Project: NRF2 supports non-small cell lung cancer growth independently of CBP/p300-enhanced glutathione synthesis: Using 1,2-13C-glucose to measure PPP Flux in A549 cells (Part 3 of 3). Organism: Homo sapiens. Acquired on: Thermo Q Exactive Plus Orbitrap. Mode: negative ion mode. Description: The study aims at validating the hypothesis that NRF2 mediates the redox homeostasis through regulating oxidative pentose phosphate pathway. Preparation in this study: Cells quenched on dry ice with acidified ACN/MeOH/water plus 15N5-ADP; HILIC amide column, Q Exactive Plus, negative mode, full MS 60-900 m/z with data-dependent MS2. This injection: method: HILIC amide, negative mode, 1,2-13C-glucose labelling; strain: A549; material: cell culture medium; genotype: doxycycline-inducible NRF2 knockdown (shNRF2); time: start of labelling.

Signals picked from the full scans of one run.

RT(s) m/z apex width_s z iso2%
62 447.134 5.4e5 3 1 -
62 380.033 4.2e5 3 1 14
62 185.154 3.4e5 104 - -
62 248.990 3.1e5 94 - -
62 243.036 1.8e5 3 - -
62 301.060 1.4e5 2 - -
62 300.026 1.3e5 3 - -
62 277.015 1.1e5 2 - -
62 208.046 9.0e4 3 - -
62 263.165 4.8e5 3 1 -
62 135.044 3.4e5 3 - -
62 315.229 3.3e5 3 1 -
62 192.911 2.4e5 8 - -
62 144.044 2.0e5 4 - -
62 405.250 1.5e5 3 - -
62 150.001 1.3e5 3 - -
62 209.969 1.2e5 3 - -
62 237.952 1.1e5 5 - -
62 250.981 8.0e4 7 - -
63 96.959 5.6e5 3 - -
63 248.994 1.4e5 7 - -
63 248.080 8.7e4 3 - -
63 136.015 8.5e4 2 - -
63 121.028 1.1e6 3 1 -
63 248.846 5.5e5 3 - -
63 253.144 1.6e5 3 - -
63 130.956 1.2e5 10 - -
63 253.123 1.2e5 3 - -
63 137.985 1.0e5 9 - -
63 159.065 3.7e5 4 - -
63 82.953 3.0e5 3 - -
63 213.055 1.7e5 3 - -
63 311.223 1.4e5 3 - -
63 256.961 1.3e5 8 - -
63 84.950 1.3e5 3 - -
63 301.213 1.1e5 4 - -
63 257.176 1.1e5 3 - -
64 195.905 6.3e5 9 - -
64 118.926 5.5e5 4 - -
64 126.986 2.5e5 3 - -
64 356.172 2.3e5 3 - -
64 99.924 2.2e5 5 - -
64 221.154 1.4e5 3 - -
64 214.087 8.9e4 3 - -
64 180.033 7.9e4 3 - -
64 448.169 1.4e5 2 - -
64 236.105 1.3e5 2 - -
64 137.035 9.8e4 7 - -
64 125.899 8.3e4 10 - -
64 347.200 1.7e5 3 - -
64 249.970 7.8e5 134 - -
64 180.102 2.3e5 3 - -
64 383.176 1.7e5 3 1 75
64 446.172 1.4e5 3 - -
64 116.923 1.2e5 5 - -
65 272.883 6.1e5 7 - -
65 271.228 3.8e5 3 - -
65 227.165 1.7e5 6 - -
65 116.968 1.3e5 3 - -
65 164.034 8.5e4 4 - -
65 463.292 8.2e4 2 - -
65 171.138 4.4e5 84 - -
65 222.968 1.3e5 15 - -
65 132.922 3.0e5 9 - -
65 273.883 1.8e5 5 - -
65 241.181 1.2e5 6 - -
65 119.946 2.1e5 9 - -
66 381.882 7.6e5 20 - -
66 169.877 2.8e5 18 - -
66 267.160 1.2e5 3 - -
66 66.009 8.1e4 16 - -
66 62.243 3.2e5 141 - -
66 110.975 1.5e5 3 - -
66 415.234 9.1e4 4 - -
67 182.045 1.3e5 3 - -
67 298.060 8.9e4 16 - -
67 119.016 1.2e6 4 - -
67 196.853 1.5e5 3 - -
67 302.055 1.3e5 11 - -
67 219.977 9.3e4 5 - -
67 221.082 8.8e4 4 - -
67 243.899 1.9e5 2 - -
67 194.855 1.8e5 3 - -
67 223.872 1.6e5 2 - -
67 231.944 1.4e5 2 - -
67 606.851 1.3e5 6 - -
67 148.969 1.1e5 7 - -
67 177.908 8.5e4 2 - -
67 198.850 8.4e4 2 - -
67 222.952 8.3e4 2 - -
68 259.166 4.7e5 2 1 -
68 129.990 3.4e5 4 - -
68 135.894 3.2e5 8 - -
68 560.876 2.0e5 4 - -
68 221.874 2.0e5 3 - -
68 199.145 1.4e5 2 - -
68 163.911 1.3e5 2 - -
68 248.948 9.5e4 10 - -
68 245.150 9.3e4 3 - -
68 195.855 7.9e4 3 - -
68 136.891 8.1e5 7 - -
68 115.920 3.4e5 4 - -
68 162.913 3.0e5 3 - -
68 604.851 1.5e5 3 - -
68 63.991 1.4e5 6 - -
68 159.918 1.4e5 3 - -
68 240.902 1.3e5 2 - -
68 348.898 1.2e5 4 - -
68 200.129 1.1e5 3 - -
68 562.874 8.5e4 6 - -
68 143.990 1.4e5 5 - -
68 162.939 1.2e5 6 - -
68 353.049 4.6e5 3 1 -
68 315.254 4.4e5 3 1 -
68 197.852 8.0e4 3 - -
69 401.088 3.6e5 3 - -
69 213.149 1.6e5 5 - -
69 248.994 1.4e5 5 - -
69 137.891 1.4e5 4 - -
69 313.239 8.8e4 8 - -
69 199.133 1.8e5 7 - -
69 209.118 7.7e5 4 1 -
69 143.107 7.4e5 8 - -
69 306.014 4.5e5 3 - -
69 132.867 1.7e5 5 - -
69 243.018 9.4e4 2 - -
69 171.831 8.1e4 2 - -
69 225.007 8.8e5 3 - -
69 383.881 6.9e5 21 - -
69 116.933 1.9e5 7 - -
69 253.144 1.4e5 3 - -
69 201.905 1.3e5 6 - -
69 387.254 1.3e5 3 - -
69 227.004 1.3e5 3 - -
69 167.019 1.2e5 3 - -
69 242.007 1.1e5 3 - -
69 178.842 9.7e4 12 - -
70 249.100 5.7e5 3 - -
70 60.031 1.4e5 3 - -
70 248.944 9.0e4 1 - -
70 239.032 8.1e4 2 - -
70 328.071 1.2e5 3 - -
70 221.118 8.1e4 2 - -
70 129.055 6.7e5 4 1 -
70 159.065 1.8e5 4 - -
70 151.042 1.6e5 2 - -
70 116.923 8.9e4 2 - -
70 331.033 8.6e4 10 - -
71 91.029 7.1e5 26 - -
71 248.847 5.4e5 2 - -
71 237.952 9.3e4 3 - -
71 127.000 9.3e5 8 - -
72 119.016 1.2e6 2 - -
72 116.934 1.7e5 2 - -
72 90.018 8.9e4 3 - -
72 106.040 1.1e6 2 - -
72 135.970 9.6e5 3 - -
72 133.991 1.6e5 3 - -
73 62.003 1.2e5 3 - -
73 249.100 5.1e5 3 - -
73 95.951 2.6e5 5 - -
73 71.013 1.6e5 14 - -
73 127.947 9.6e4 7 - -
73 292.891 8.7e4 4 - -
73 115.002 4.9e5 7 - -
73 99.925 2.0e5 4 - -
73 237.952 1.1e5 4 - -
73 201.113 8.1e4 3 - -
74 129.091 1.0e6 3 1 -
74 107.043 8.7e4 4 - -
74 265.075 9.8e5 63 1 5
74 267.090 9.0e5 62 1 -
74 248.846 5.5e5 5 - -
74 112.954 2.0e5 9 - -
74 248.994 1.7e5 26 - -
74 94.994 1.3e5 2 - -
74 248.948 1.2e5 4 - -
74 270.208 1.2e5 2 - -
74 94.029 1.1e5 2 - -
74 249.002 1.1e5 5 - -
74 119.975 9.9e4 14 - -
74 119.016 1.1e6 3 - -
74 114.933 9.3e5 7 - -
74 83.024 6.5e5 6 - -
74 213.055 1.6e5 8 - -
74 427.229 9.3e4 2 - -
74 215.165 8.1e4 3 - -
74 305.082 1.8e5 5 1 -
74 301.051 8.3e4 7 - -
75 215.014 6.2e5 13 - -
75 396.087 4.9e5 1 1 -
75 171.113 2.9e5 2 - -
75 200.999 1.7e5 2 - -
75 295.155 1.6e5 2 - -
75 418.069 1.4e5 2 - -
75 197.118 1.3e5 2 - -
75 401.078 1.2e5 6 - -
75 165.066 7.9e4 2 - -
75 231.135 9.4e5 1 1 -
75 289.102 9.2e5 2 1 -
75 433.017 7.2e5 1 1 -
75 136.990 3.3e5 5 - -
75 101.023 3.1e5 3 - -
75 99.924 2.4e5 4 - -
75 507.057 2.2e5 2 - -
75 101.034 1.9e5 3 - -
75 88.011 1.8e5 2 - -
75 211.097 1.8e5 2 - -
75 255.121 1.6e5 2 - -
75 415.095 1.3e5 2 - -
75 128.045 1.1e5 2 - -
75 429.079 1.1e5 1 - -
75 168.102 1.1e5 2 - -
75 95.980 9.9e4 5 - -
75 398.124 9.6e4 8 - -
75 185.081 8.4e4 6 - -
75 248.998 8.2e4 2 - -
75 329.234 9.6e5 2 1 -
75 185.118 2.2e5 5 - -
75 425.124 1.9e5 5 - -
75 371.328 1.1e5 2 - -
75 392.229 1.0e5 2 - -
75 159.102 9.6e4 5 - -
75 255.114 1.6e5 2 - -
75 383.991 1.2e5 1 - -
75 195.102 9.3e4 2 - -
75 187.133 8.9e4 2 - -
76 330.032 6.1e5 8 - -
76 307.112 2.9e5 2 - -
76 305.010 1.4e5 2 - -
76 202.987 5.1e5 112 - -
76 303.013 2.6e5 6 - -
76 174.954 1.2e5 4 - -
76 129.018 5.3e5 3 - -
76 232.925 3.6e5 53 - -
76 201.025 2.4e5 5 - -
76 232.979 2.0e5 25 - -
76 187.060 1.1e5 3 - -
76 220.995 8.8e4 4 - -
77 235.953 1.0e6 62 - -
77 172.957 1.2e6 53 - -
77 116.930 2.1e5 2 - -
77 154.946 2.0e5 17 - -
77 134.035 2.6e5 4 - -
77 288.909 1.4e5 5 - -
77 116.969 1.2e5 6 - -
77 116.923 1.1e5 5 - -
77 249.100 4.4e5 4 - -
77 136.025 8.5e4 10 - -
78 313.931 3.7e5 48 - -
78 250.981 1.3e5 7 - -
78 130.991 6.1e5 4 - -
78 314.930 1.8e5 29 - -
78 173.957 1.5e5 4 - -
78 350.861 1.4e5 18 - -
78 153.030 1.0e5 6 - -
79 116.933 1.8e5 2 - -
79 257.939 8.0e4 2 - -
79 116.923 9.6e4 2 - -
79 248.846 4.8e5 3 - -
79 218.006 2.1e5 17 - -
79 127.000 7.5e5 2 - -
80 157.050 1.4e5 6 - -
80 116.923 1.1e5 3 - -
80 99.924 2.1e5 7 - -
80 292.891 9.5e4 24 - -
80 145.050 1.5e5 6 - -
80 116.968 1.2e5 3 - -
80 143.990 9.1e4 4 - -
80 249.100 5.2e5 3 - -
81 179.037 8.5e5 4 - -
81 290.894 9.6e4 30 - -
81 78.918 1.2e6 1 - -
81 116.923 9.8e4 2 - -
82 211.826 2.7e5 5 - -
82 178.843 2.4e5 4 - -
82 215.781 8.0e4 4 - -
82 122.032 9.6e4 9 - -
82 213.784 8.6e4 5 - -
82 163.896 3.9e5 4 - -
82 61.988 1.8e5 1 - -
82 135.970 1.0e6 11 - -
82 127.000 9.0e5 4 - -
82 252.884 4.1e5 3 - -
82 254.882 3.8e5 4 - -
82 165.894 3.2e5 4 - -
82 215.824 2.2e5 5 - -
82 348.960 1.3e5 3 - -
82 268.094 8.8e4 13 - -
83 365.267 8.1e4 8 - -
83 180.841 2.7e5 4 - -
83 266.741 1.9e5 4 - -
83 332.860 9.2e4 4 - -
83 116.923 8.8e4 2 - -
83 346.962 8.8e4 4 - -
83 213.825 3.0e5 5 - -
83 434.797 2.3e5 7 - -
83 438.794 1.9e5 7 - -
83 116.933 1.9e5 4 - -
83 268.740 1.4e5 5 - -
83 121.028 1.2e6 9 - -
83 248.846 5.5e5 5 - -
83 436.796 3.7e5 7 - -
83 149.993 2.2e5 80 - -
84 61.020 1.6e5 2 - -
84 179.037 8.9e5 32 - -
84 130.991 6.2e5 4 - -
84 127.000 9.0e5 2 - -
84 337.906 4.7e5 68 - -
84 157.005 1.1e5 3 - -
85 135.970 9.5e5 3 - -
85 249.100 5.5e5 3 - -
85 116.968 1.2e5 3 - -
86 248.844 4.6e5 2 - -
86 127.000 9.2e5 3 - -
86 105.045 8.3e4 8 - -
86 114.933 8.2e5 6 - -
86 99.924 2.0e5 3 - -
87 168.998 1.6e5 2 - -
87 187.097 1.0e5 8 - -
87 122.024 7.9e4 10 - -
87 109.039 2.0e5 6 - -
87 119.016 1.2e6 4 - -
87 130.991 6.8e5 5 - -
87 227.092 1.1e5 6 - -
88 116.933 1.7e5 4 - -
88 127.000 8.2e5 2 - -
88 192.883 1.4e5 38 - -
88 145.086 8.6e4 6 - -
88 249.100 5.6e5 3 - -
88 100.003 2.1e5 19 - -
88 116.968 1.3e5 3 - -
88 60.014 1.1e5 4 - -
88 116.923 1.1e5 7 - -
88 266.078 8.3e4 21 - -
88 99.924 1.8e5 3 - -
88 60.031 1.4e5 3 - -
89 135.970 1.0e6 3 1 -
89 121.028 8.1e5 1 - -
89 228.160 1.3e5 7 - -
89 116.971 1.0e5 4 - -
89 112.998 8.3e4 8 - -
89 157.086 2.8e5 27 - -
89 146.907 1.1e5 3 - -
90 248.846 5.3e5 3 - -
90 125.042 1.4e5 3 - -
90 72.992 3.0e5 16 - -
90 116.933 1.7e5 2 - -
90 256.961 1.7e5 25 - -
91 119.016 1.1e6 2 - -
91 168.998 2.5e5 4 - -
91 249.100 5.4e5 3 - -
91 99.924 1.8e5 1 - -
91 249.002 1.1e5 4 - -
91 135.970 1.0e6 1 - -
92 190.883 1.5e5 19 - -
92 116.933 2.0e5 2 - -
92 111.080 1.1e5 9 - -
92 61.988 2.1e5 1 - -
92 146.907 1.1e5 3 - -
93 248.846 5.3e5 3 - -
93 95.024 1.6e5 24 - -
93 118.932 1.4e5 7 - -
93 135.970 9.9e5 2 - -
93 155.070 2.7e5 12 - -
93 154.946 1.8e5 7 - -
93 101.060 2.8e5 33 - -
93 116.923 1.1e5 2 - -
94 60.019 2.0e5 3 - -
94 207.050 1.4e5 5 - -
94 183.006 1.2e5 5 - -
94 147.029 1.0e5 5 - -
94 116.933 1.9e5 2 - -
94 137.023 1.2e5 3 - -
95 278.001 2.1e5 53 - -
95 116.923 8.9e4 3 - -
95 99.924 1.8e5 2 - -
95 60.001 1.2e5 2 - -
95 348.043 8.7e4 11 - -
96 371.255 1.6e5 8 1 -
96 135.970 9.7e5 4 - -
96 109.039 2.8e5 18 - -
96 249.100 5.3e5 5 - -
96 116.968 1.2e5 2 - -
96 127.000 9.7e5 4 - -
96 196.994 2.9e5 31 - -
96 75.007 1.8e5 8 - -
96 223.019 1.2e5 6 - -
97 173.117 1.1e5 6 - -
97 111.019 1.8e5 5 - -
97 434.251 1.0e5 7 - -
97 129.018 9.9e4 9 - -
97 233.924 9.4e4 5 - -
97 124.000 2.3e5 42 - -
97 131.070 1.1e5 12 - -
98 127.000 8.9e5 2 - -
98 142.019 3.2e5 68 - -
98 116.886 1.2e5 4 - -
98 325.311 9.5e4 8 - -
98 209.045 2.5e5 6 - -
